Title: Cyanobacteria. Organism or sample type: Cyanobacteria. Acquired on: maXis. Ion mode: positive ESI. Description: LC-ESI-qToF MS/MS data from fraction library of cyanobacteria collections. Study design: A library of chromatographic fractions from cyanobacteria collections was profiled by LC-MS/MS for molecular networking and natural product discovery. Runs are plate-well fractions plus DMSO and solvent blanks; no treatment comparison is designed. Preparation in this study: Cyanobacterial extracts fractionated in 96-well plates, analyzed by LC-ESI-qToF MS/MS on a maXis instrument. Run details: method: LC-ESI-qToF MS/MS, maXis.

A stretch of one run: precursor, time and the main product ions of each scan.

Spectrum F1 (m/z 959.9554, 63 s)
959.966: 100%
773.527: 6%
133.984: 6%
893.992: 5%
905.034: 5%
930.373: 5%
731.763: 5%
817.610: 5%

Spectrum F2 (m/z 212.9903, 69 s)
146.006: 100%
137.001: 75%
106.998: 20%
176.008: 17%
135.050: 14%
116.005: 12%
147.003: 12%
137.996: 9%
107.996: 8%
97.998: 7%
89.977: 6%
196.921: 6%
99.028: 5%
141.168: 5%
115.982: 5%
137.044: 5%
194.986: 5%
210.962: 5%
125.982: 5%
123.931: 5%
170.987: 5%
116.996: 5%
125.007: 5%
157.106: 5%
135.083: 4%
136.832: 4%
136.905: 4%
178.011: 4%
134.032: 4%
134.979: 4%
175.113: 4%
152.973: 4%
113.059: 4%

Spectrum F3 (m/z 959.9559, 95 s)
959.961: 100%
456.974: 8%
847.688: 6%
940.977: 6%
508.001: 6%
642.701: 6%
896.993: 6%
957.052: 6%
588.893: 5%
659.667: 5%
754.603: 5%
878.776: 5%

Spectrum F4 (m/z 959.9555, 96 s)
959.964: 100%
759.833: 9%
760.747: 8%
824.395: 8%
863.831: 7%
431.478: 7%
475.837: 7%
852.126: 7%
825.933: 7%
616.743: 6%
413.270: 6%
834.114: 6%
790.752: 6%
792.779: 6%

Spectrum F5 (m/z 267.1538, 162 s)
267.158: 100%
265.104: 14%
255.049: 11%
113.044: 9%
227.033: 8%
136.916: 8%
181.080: 8%
235.092: 8%
217.125: 7%
247.090: 7%
252.102: 7%
191.108: 7%
235.138: 7%
238.021: 7%
218.015: 6%
250.178: 6%
179.104: 6%
204.975: 6%
250.126: 6%
183.968: 6%
196.068: 6%
161.057: 6%
166.068: 6%
244.000: 6%
265.201: 6%
186.955: 6%
208.110: 6%
209.076: 6%
231.072: 6%
106.065: 6%
109.897: 6%
166.854: 5%
190.795: 5%
251.199: 5%
195.063: 5%
125.059: 5%

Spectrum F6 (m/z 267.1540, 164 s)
267.157: 100%
265.139: 6%
211.035: 4%
206.102: 4%
250.920: 4%
203.031: 4%
237.113: 3%
167.106: 3%
179.103: 3%
188.078: 3%
216.092: 3%
157.096: 3%
204.088: 3%
227.823: 3%
230.099: 3%
156.999: 3%
215.749: 3%
234.138: 3%
247.131: 3%
135.120: 3%
161.091: 3%
165.044: 3%
168.067: 3%
179.907: 3%
207.155: 3%
224.110: 3%
249.077: 3%
101.002: 3%
237.908: 3%
95.087: 3%
119.088: 3%
169.082: 3%
186.096: 3%
223.205: 3%
149.026: 3%
189.130: 3%

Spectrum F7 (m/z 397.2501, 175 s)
397.253: 100%
395.240: 18%
395.204: 14%
247.979: 13%
346.147: 12%
333.155: 12%
369.709: 12%
161.957: 11%
301.092: 11%
187.042: 11%
394.237: 11%
232.063: 11%
249.117: 10%
377.231: 10%
135.020: 10%
147.084: 10%
163.043: 10%
51.011: 10%
207.096: 10%
129.052: 9%
199.072: 9%
183.065: 9%
249.147: 9%
267.931: 9%
146.062: 9%
118.944: 9%
162.048: 9%
181.089: 9%
297.093: 9%
381.289: 9%
196.076: 8%
197.148: 8%
245.108: 8%
279.084: 8%
316.043: 8%
336.184: 8%

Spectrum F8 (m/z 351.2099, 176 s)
351.213: 100%
349.168: 15%
179.064: 8%
125.033: 7%
93.007: 7%
206.165: 7%
322.133: 7%
205.138: 7%
230.151: 7%
300.095: 7%
331.885: 7%
218.021: 7%
252.937: 7%
154.075: 6%
176.065: 6%
217.158: 6%
253.070: 6%
256.145: 6%
223.197: 6%
229.041: 6%
293.141: 6%
349.132: 6%
187.058: 6%
333.215: 6%
205.095: 6%
249.043: 6%
280.099: 6%
136.977: 6%
179.104: 6%
198.060: 6%
220.071: 6%
227.068: 6%
245.928: 6%
247.156: 6%
308.077: 6%
139.036: 6%

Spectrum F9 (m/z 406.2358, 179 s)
406.240: 100%
392.220: 27%
388.227: 20%
390.242: 19%
404.230: 16%
294.150: 15%
390.211: 14%
375.274: 12%
390.162: 11%
123.083: 11%
153.128: 11%
142.087: 11%
139.065: 11%
315.110: 10%
200.073: 10%
368.172: 10%
133.101: 10%
203.045: 10%
223.125: 10%
245.148: 10%
347.132: 10%
311.163: 10%
183.154: 9%
254.100: 9%
260.096: 9%
391.200: 9%
133.023: 9%
211.772: 9%
215.078: 9%
205.126: 9%
220.044: 9%
286.197: 9%
401.178: 9%
119.088: 9%
173.089: 9%
201.099: 9%

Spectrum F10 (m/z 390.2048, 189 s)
390.208: 100%
374.214: 13%
244.136: 10%
140.054: 9%
253.079: 9%
269.170: 9%
277.119: 9%
191.117: 9%
143.100: 9%
387.203: 9%
154.066: 9%
197.933: 9%
250.156: 9%
347.213: 8%
152.051: 8%
209.118: 8%
91.054: 8%
121.028: 8%
199.145: 8%
346.094: 8%
141.067: 8%
149.026: 8%
239.088: 8%
290.130: 8%
183.079: 8%
268.116: 8%
283.111: 8%
301.845: 8%
310.927: 8%
182.982: 7%
225.136: 7%
269.078: 7%
311.070: 7%
142.080: 7%
241.139: 7%
291.072: 7%

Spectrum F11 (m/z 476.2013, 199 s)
474.225: 100%
256.134: 65%
284.161: 59%
379.209: 52%
329.150: 50%
474.191: 46%
443.043: 44%
151.076: 43%
215.028: 42%
293.148: 40%
122.077: 39%
414.270: 39%
137.061: 38%
443.162: 38%
307.675: 37%
356.076: 37%
395.170: 37%
273.162: 37%
363.008: 37%
451.148: 37%
271.103: 36%
456.385: 35%
251.114: 34%
184.079: 34%
238.037: 34%
319.029: 34%
347.191: 34%
419.149: 34%
233.101: 33%
334.144: 33%
350.238: 33%
376.204: 33%
228.127: 32%
234.050: 32%
354.194: 32%
263.121: 32%

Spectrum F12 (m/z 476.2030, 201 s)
476.209: 100%
474.194: 17%
190.054: 8%
332.114: 7%
107.088: 7%
250.100: 7%
169.051: 7%
190.990: 7%
219.172: 7%
283.122: 7%
474.261: 7%
149.091: 7%
214.120: 6%
400.907: 6%
184.117: 6%
267.138: 6%
167.106: 6%
186.066: 6%
228.067: 6%
349.062: 6%
357.196: 6%
439.293: 6%
444.191: 6%
168.049: 6%
236.128: 6%
252.058: 6%
294.089: 6%
339.125: 6%
406.678: 6%
245.039: 6%
248.108: 6%
323.177: 6%
400.135: 6%
410.266: 6%
458.162: 6%
180.073: 5%

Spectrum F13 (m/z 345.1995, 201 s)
345.203: 100%
343.189: 26%
151.056: 15%
343.244: 15%
265.142: 11%
285.125: 11%
321.094: 10%
164.067: 9%
188.078: 9%
231.106: 9%
265.172: 9%
207.192: 9%
167.088: 8%
260.109: 8%
269.135: 8%
150.059: 8%
284.157: 8%
261.177: 8%
287.077: 8%
99.046: 7%
162.028: 7%
135.053: 7%
226.201: 7%
252.014: 7%
267.024: 7%
251.105: 7%
161.130: 7%
169.038: 7%
270.923: 7%
338.176: 7%
126.972: 7%
175.121: 7%
200.986: 7%
279.151: 7%
171.021: 7%
222.160: 7%

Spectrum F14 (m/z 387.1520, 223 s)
238.089: 100%
387.156: 34%
354.176: 26%
153.060: 23%
209.085: 20%
192.082: 17%
220.083: 14%
239.092: 14%
349.270: 13%
307.148: 13%
190.068: 13%
168.048: 12%
152.055: 12%
271.118: 12%
246.103: 11%
200.031: 11%
296.135: 11%
144.025: 10%
221.120: 10%
282.235: 10%
178.038: 10%
358.186: 10%
246.940: 9%
288.038: 9%
345.154: 9%
139.043: 9%
195.091: 9%
205.095: 9%
245.189: 9%
324.975: 9%
357.150: 9%
173.090: 9%
268.103: 9%
214.998: 8%
253.082: 8%
255.086: 8%

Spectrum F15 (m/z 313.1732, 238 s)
313.177: 100%
311.218: 16%
271.130: 13%
311.186: 13%
169.078: 11%
246.094: 6%
125.093: 6%
220.083: 6%
197.047: 6%
161.021: 6%
264.074: 6%
279.031: 6%
204.104: 6%
167.029: 6%
233.171: 6%
255.110: 6%
179.102: 6%
270.167: 6%
203.178: 6%
241.977: 6%
270.922: 6%
206.031: 5%
251.164: 5%
156.045: 5%
179.048: 5%
219.130: 5%
229.162: 5%
180.059: 5%
219.997: 5%
133.064: 5%
221.114: 5%
225.111: 5%
226.132: 5%
288.934: 5%
195.105: 5%
181.083: 5%

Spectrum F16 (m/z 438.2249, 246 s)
406.204: 100%
388.194: 54%
407.209: 31%
438.230: 27%
408.203: 19%
436.174: 17%
404.196: 17%
232.080: 15%
208.079: 14%
404.227: 14%
194.064: 13%
370.180: 13%
436.245: 13%
107.051: 13%
374.177: 12%
202.119: 11%
338.155: 10%
436.208: 10%
357.215: 10%
168.052: 10%
147.084: 9%
361.244: 9%
152.053: 9%
356.162: 9%
389.198: 9%
405.190: 9%
414.169: 8%
300.078: 8%
386.217: 8%
278.692: 8%
361.860: 8%
365.209: 8%
153.061: 8%
176.050: 8%
265.124: 7%
209.116: 7%

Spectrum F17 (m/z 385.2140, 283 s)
197.078: 100%
181.083: 23%
213.051: 19%
271.115: 18%
308.901: 17%
199.092: 15%
179.104: 14%
383.274: 11%
108.053: 10%
383.232: 10%
138.064: 9%
198.079: 9%
215.092: 9%
185.077: 8%
216.109: 8%
361.179: 8%
333.090: 8%
221.144: 7%
335.218: 7%
124.035: 7%
266.110: 7%
100.075: 7%
207.135: 7%
286.278: 7%
298.113: 7%
149.077: 7%
295.008: 7%
332.103: 7%
118.065: 6%
155.070: 6%
247.140: 6%
352.114: 6%
157.043: 6%
164.112: 6%
139.076: 6%
183.100: 6%

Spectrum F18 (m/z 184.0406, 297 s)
166.032: 100%
184.043: 60%
145.930: 18%
167.030: 18%
141.955: 11%
97.971: 9%
160.976: 7%
165.090: 7%
105.057: 7%
167.982: 7%
139.039: 6%
159.048: 6%
168.028: 6%
110.974: 6%
150.082: 6%
153.041: 6%
182.129: 6%
98.961: 6%
111.025: 6%
157.081: 6%
160.999: 6%
144.836: 6%
179.920: 6%
125.958: 5%
144.001: 5%
159.010: 5%
164.970: 5%
112.955: 5%
125.982: 5%
140.951: 5%
153.956: 5%
93.066: 5%
165.976: 5%
128.937: 5%
99.933: 5%
138.036: 5%

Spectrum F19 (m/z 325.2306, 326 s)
325.234: 100%
323.218: 21%
152.143: 13%
180.135: 11%
244.092: 9%
164.122: 6%
181.089: 6%
251.221: 6%
193.086: 5%
225.113: 5%
275.898: 5%
205.101: 5%
287.060: 5%
127.113: 5%
167.103: 5%
109.095: 5%
113.061: 5%
277.050: 5%
305.143: 5%
148.904: 5%
278.157: 5%
223.110: 4%
283.255: 4%
301.123: 4%
230.063: 4%
296.911: 4%
139.076: 4%
178.091: 4%
221.070: 4%
289.171: 4%
290.140: 4%
105.073: 4%
164.074: 4%
157.089: 4%
249.150: 4%
251.111: 4%

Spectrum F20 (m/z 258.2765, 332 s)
258.277: 100%
256.263: 12%
173.005: 10%
203.147: 10%
239.088: 10%
110.948: 10%
232.163: 10%
134.104: 10%
171.068: 10%
197.108: 9%
173.054: 9%
172.030: 9%
164.158: 8%
238.071: 8%
103.071: 8%
126.985: 8%
133.101: 8%
154.943: 8%
211.118: 8%
177.160: 8%
135.115: 8%
173.083: 8%
205.118: 7%
217.120: 7%
230.178: 7%
162.977: 7%
184.106: 7%
238.264: 7%
242.919: 7%
202.096: 7%
223.119: 7%
225.815: 7%
256.322: 7%
123.900: 7%
81.038: 6%
240.268: 6%

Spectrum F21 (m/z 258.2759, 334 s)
258.277: 100%
256.300: 32%
179.964: 12%
98.981: 10%
133.087: 10%
169.129: 9%
178.046: 9%
203.119: 9%
205.052: 9%
115.023: 9%
227.072: 9%
227.120: 9%
245.931: 9%
171.068: 9%
234.946: 9%
182.113: 8%
109.101: 8%
136.044: 8%
240.267: 8%
119.085: 8%
123.080: 8%
174.032: 8%
183.043: 8%
214.806: 8%
138.997: 7%
178.984: 7%
138.055: 7%
190.982: 7%
167.060: 7%
211.083: 6%
212.926: 6%
236.945: 6%
206.162: 6%
214.063: 6%
217.008: 6%
240.061: 6%

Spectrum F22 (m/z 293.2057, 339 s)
293.208: 100%
193.085: 38%
291.156: 11%
175.065: 11%
129.972: 10%
227.115: 10%
148.080: 9%
223.149: 9%
243.149: 9%
122.101: 9%
140.104: 9%
241.127: 9%
244.121: 9%
198.124: 9%
215.180: 9%
250.216: 9%
273.215: 9%
104.979: 8%
133.103: 8%
243.208: 8%
70.934: 8%
206.021: 8%
214.014: 8%
245.154: 8%
257.145: 8%
189.089: 8%
181.097: 8%
235.126: 7%
194.089: 7%
197.053: 7%
137.131: 7%
195.178: 7%
199.971: 7%
203.178: 7%
208.015: 7%
264.188: 7%

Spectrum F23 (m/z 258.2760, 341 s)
258.278: 100%
247.118: 9%
256.295: 8%
190.075: 8%
226.069: 8%
256.147: 7%
149.133: 7%
121.098: 6%
199.080: 6%
224.075: 6%
228.093: 6%
188.986: 6%
195.130: 6%
155.085: 6%
157.064: 6%
97.048: 6%
168.010: 6%
192.001: 6%
109.093: 6%
178.987: 6%
188.154: 6%
217.082: 6%
224.203: 6%
256.261: 6%
188.072: 6%
234.940: 6%
113.061: 5%
167.139: 5%
183.035: 5%
216.938: 5%
253.732: 5%
194.058: 5%
238.144: 5%
135.111: 5%
197.056: 5%

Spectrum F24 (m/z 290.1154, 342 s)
206.023: 100%
290.118: 77%
160.131: 23%
220.931: 14%
232.142: 11%
205.971: 9%
215.084: 9%
183.161: 9%
217.073: 9%
154.985: 8%
195.082: 8%
123.082: 8%
149.021: 8%
132.993: 8%
214.017: 8%
133.041: 8%
254.830: 7%
288.174: 7%
273.220: 7%
197.019: 7%
212.105: 7%
251.136: 7%
239.070: 7%
258.944: 7%
274.100: 7%
288.201: 7%
288.319: 7%
231.899: 6%
264.136: 6%
188.911: 6%
203.176: 6%
271.142: 6%

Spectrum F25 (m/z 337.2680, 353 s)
337.270: 100%
269.137: 12%
258.279: 12%
167.067: 10%
91.056: 10%
230.103: 9%
199.145: 9%
224.081: 9%
307.264: 8%
254.087: 8%
293.127: 8%
307.201: 7%
238.126: 7%
316.939: 7%
245.030: 7%
277.872: 7%
94.865: 7%
123.042: 7%
221.147: 7%
163.152: 7%
171.008: 7%
224.030: 7%
253.102: 7%
279.184: 7%
170.018: 7%
180.227: 7%
335.199: 7%
236.113: 6%
295.966: 6%
132.049: 6%
145.061: 6%

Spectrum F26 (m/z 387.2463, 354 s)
387.251: 100%
359.223: 10%
349.173: 3%
331.221: 2%
228.099: 2%
197.079: 2%
206.955: 2%
121.065: 2%
229.128: 2%
322.894: 2%
93.934: 2%
153.061: 2%
310.050: 2%
311.900: 2%
344.234: 2%
355.149: 2%
385.204: 2%
172.890: 2%
185.047: 2%
352.256: 2%
321.176: 2%
357.132: 2%
385.302: 2%
111.039: 2%
192.111: 2%
218.068: 2%
228.120: 2%
272.090: 2%
283.138: 2%
302.171: 2%
351.245: 2%
161.135: 2%
199.021: 2%
268.100: 2%
272.149: 2%
362.034: 2%

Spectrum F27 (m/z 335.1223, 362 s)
335.125: 100%
255.099: 11%
295.168: 7%
235.095: 6%
119.085: 5%
175.089: 5%
301.310: 5%
283.051: 5%
295.124: 5%
103.881: 5%
193.081: 5%
135.064: 5%
165.167: 5%
169.072: 5%
186.099: 5%
233.119: 5%
259.291: 5%
270.082: 5%
297.052: 5%
307.120: 5%
310.190: 5%
239.221: 5%
333.241: 5%
235.129: 4%
109.098: 4%
256.131: 4%
194.064: 4%
206.091: 4%
218.091: 4%
333.159: 4%
166.078: 4%
262.734: 4%
137.023: 4%
203.108: 4%
228.120: 4%
305.181: 4%

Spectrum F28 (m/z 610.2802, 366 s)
335.125: 100%
368.092: 47%
610.283: 36%
301.141: 31%
398.108: 31%
202.124: 23%
301.191: 20%
256.132: 20%
607.408: 17%
234.150: 17%
432.220: 15%
337.132: 14%
370.111: 13%
206.975: 12%
380.180: 12%
235.147: 12%
376.242: 12%
263.115: 11%
412.153: 11%
155.037: 11%
308.098: 11%
452.840: 11%
158.043: 11%
279.224: 11%
371.183: 11%
386.240: 10%
583.184: 10%
380.210: 10%
399.140: 10%
483.762: 10%
499.110: 10%
492.282: 10%
557.981: 10%
335.213: 9%
378.132: 9%
481.209: 9%

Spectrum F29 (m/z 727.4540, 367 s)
727.453: 100%
333.195: 11%
385.259: 10%
294.109: 9%
430.235: 9%
253.067: 9%
342.111: 9%
213.923: 8%
287.147: 8%
481.237: 8%
228.090: 8%
379.209: 8%
523.772: 8%
448.230: 8%
628.806: 8%
422.190: 7%
431.230: 7%
435.884: 7%
441.264: 7%
451.211: 7%
183.100: 7%
197.111: 7%
206.065: 7%
235.086: 7%
217.126: 7%
271.100: 7%
391.208: 7%
574.317: 7%
264.126: 7%
277.146: 7%
532.181: 7%
622.246: 7%
698.439: 7%
723.415: 7%
419.177: 6%
632.680: 6%

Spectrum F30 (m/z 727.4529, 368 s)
727.459: 100%
395.241: 11%
116.062: 10%
220.937: 10%
636.755: 10%
155.065: 9%
208.943: 9%
575.252: 8%
321.185: 8%
283.885: 8%
322.157: 8%
371.156: 8%
387.312: 8%
537.331: 8%
133.094: 8%
389.230: 8%
622.325: 8%
158.962: 8%
207.138: 8%
628.237: 8%
150.070: 7%
301.147: 7%
206.888: 7%
288.924: 7%
396.088: 7%
493.236: 7%
299.316: 7%
346.086: 7%
422.848: 7%
449.306: 7%
483.184: 7%
647.355: 7%
276.163: 7%
335.174: 7%
369.138: 7%
590.304: 7%

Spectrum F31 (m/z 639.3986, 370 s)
639.404: 100%
342.080: 12%
365.128: 11%
606.383: 11%
361.236: 11%
182.062: 11%
208.127: 11%
365.193: 10%
194.105: 10%
379.228: 10%
365.263: 10%
396.175: 10%
503.432: 10%
542.320: 10%
344.230: 10%
619.489: 9%
254.008: 9%
424.241: 9%
206.082: 9%
227.948: 9%
309.210: 9%
486.199: 9%
362.144: 9%
424.115: 9%
268.061: 9%
450.142: 9%
619.560: 9%
358.197: 8%
220.221: 8%
279.154: 8%
321.098: 8%
152.058: 8%
190.067: 8%
283.138: 8%
325.133: 8%
326.243: 8%

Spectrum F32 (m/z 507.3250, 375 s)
507.324: 100%
376.219: 11%
341.816: 11%
421.217: 11%
272.149: 11%
294.159: 10%
111.041: 10%
233.125: 10%
315.194: 10%
180.085: 9%
218.100: 9%
409.181: 9%
340.177: 9%
360.188: 9%
505.324: 9%
305.205: 9%
363.175: 9%
462.258: 9%
234.098: 9%
347.220: 9%
366.185: 9%
406.208: 9%
163.040: 8%
171.061: 8%
273.158: 8%
487.252: 8%
105.067: 8%
181.089: 8%
208.076: 8%
225.094: 8%
290.082: 8%
372.207: 8%
376.184: 8%
377.188: 8%
439.264: 8%
183.035: 8%

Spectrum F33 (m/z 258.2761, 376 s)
258.278: 100%
256.299: 13%
124.124: 7%
149.130: 6%
179.956: 6%
51.952: 5%
181.059: 5%
191.995: 5%
167.080: 5%
244.840: 5%
173.054: 5%
223.012: 5%
183.073: 5%
196.079: 5%
119.055: 5%
201.087: 5%
202.003: 5%
179.187: 5%
200.084: 5%
101.951: 4%
105.069: 4%
151.042: 4%
138.062: 4%
170.187: 4%
155.047: 4%
160.825: 4%
167.139: 4%
121.101: 4%
171.096: 4%
184.977: 4%
240.268: 4%

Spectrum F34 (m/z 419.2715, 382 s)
419.274: 100%
388.228: 75%
389.230: 23%
209.080: 17%
178.070: 12%
356.202: 12%
386.204: 10%
319.145: 8%
305.212: 8%
206.068: 7%
354.182: 7%
357.205: 7%
293.137: 6%
370.216: 6%
154.063: 6%
251.152: 6%
241.102: 6%
386.254: 5%
189.160: 5%
251.060: 5%
374.824: 5%
192.045: 5%
194.088: 5%
203.074: 5%
332.280: 5%
105.075: 5%
384.174: 5%
189.034: 5%
137.123: 5%
221.123: 5%
222.095: 5%
256.096: 5%
337.185: 5%
82.953: 5%
303.159: 5%
112.022: 5%

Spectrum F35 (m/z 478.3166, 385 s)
478.319: 100%
434.267: 15%
202.121: 8%
161.092: 8%
476.306: 6%
412.675: 6%
206.064: 6%
225.118: 5%
240.135: 5%
135.940: 5%
416.216: 4%
467.353: 4%
314.118: 4%
250.084: 4%
383.293: 4%
300.172: 4%
475.326: 4%
204.109: 4%
221.088: 4%
340.181: 4%
348.178: 4%
376.188: 4%
459.257: 4%
149.094: 4%
341.860: 4%
211.103: 4%
265.108: 4%
324.064: 4%
167.083: 4%
261.146: 4%
293.901: 4%
297.141: 4%
440.332: 4%
470.719: 4%
189.097: 4%
308.157: 4%

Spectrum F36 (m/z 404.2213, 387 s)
388.229: 100%
404.224: 58%
372.199: 44%
370.220: 43%
340.169: 25%
389.237: 21%
272.111: 14%
178.067: 14%
371.222: 12%
193.086: 11%
374.210: 10%
208.067: 10%
167.079: 9%
106.946: 8%
207.111: 8%
293.226: 8%
112.077: 8%
105.073: 8%
154.052: 8%
320.966: 8%
163.051: 8%
226.956: 8%
305.179: 8%
137.096: 8%
150.089: 8%
339.250: 8%
138.099: 8%
125.059: 7%
303.057: 7%
382.067: 7%
389.288: 7%
163.079: 7%
264.910: 7%
271.127: 7%
166.096: 7%
175.147: 7%

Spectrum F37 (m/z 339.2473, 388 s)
339.250: 100%
337.233: 72%
337.286: 15%
337.105: 12%
301.922: 10%
175.155: 10%
197.120: 10%
301.139: 9%
130.876: 9%
308.884: 9%
238.089: 9%
320.153: 9%
305.184: 9%
133.066: 8%
121.103: 8%
168.103: 8%
319.061: 8%
159.085: 8%
240.129: 8%
181.169: 8%
225.148: 8%
296.137: 8%
299.093: 8%
193.078: 7%
309.133: 7%
319.150: 7%
336.907: 7%
207.099: 7%
240.997: 7%
307.232: 7%
177.083: 7%
123.082: 7%
223.134: 7%
151.169: 7%
172.124: 7%
321.301: 6%

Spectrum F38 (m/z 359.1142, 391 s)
359.119: 100%
288.920: 16%
239.137: 7%
342.170: 7%
210.968: 7%
211.095: 7%
255.145: 7%
285.154: 7%
203.119: 7%
321.190: 6%
261.140: 6%
220.934: 6%
299.124: 6%
323.295: 6%
168.054: 6%
219.224: 6%
195.055: 6%
130.160: 6%
183.049: 6%
244.989: 6%
257.199: 6%
178.096: 6%
217.035: 5%
324.229: 5%
159.033: 5%
357.285: 5%
161.011: 5%
224.075: 5%
238.071: 5%
299.086: 5%
330.147: 5%
357.143: 5%
158.967: 5%
277.073: 5%
178.072: 5%
222.056: 5%

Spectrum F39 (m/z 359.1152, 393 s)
359.119: 100%
288.922: 11%
195.057: 9%
357.220: 9%
261.961: 9%
277.138: 9%
216.171: 8%
183.081: 8%
317.080: 7%
232.931: 7%
184.068: 7%
234.080: 7%
282.084: 7%
341.232: 7%
238.980: 7%
211.115: 6%
301.165: 6%
339.198: 6%
263.066: 6%
275.162: 6%
163.129: 6%
314.097: 6%
221.123: 5%
277.082: 5%

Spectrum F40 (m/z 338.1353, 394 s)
184.042: 100%
166.031: 88%
338.138: 56%
138.038: 43%
167.036: 20%
185.048: 16%
325.100: 15%
168.025: 13%
186.039: 13%
207.078: 13%
237.110: 11%
291.232: 11%
336.250: 11%
259.150: 11%
277.219: 11%
97.011: 11%
139.042: 11%
113.021: 11%
297.188: 11%
316.078: 11%
335.717: 11%
111.026: 10%
315.124: 9%
99.004: 9%
251.126: 9%
288.133: 9%
295.202: 9%
269.140: 9%
288.160: 9%
181.027: 8%
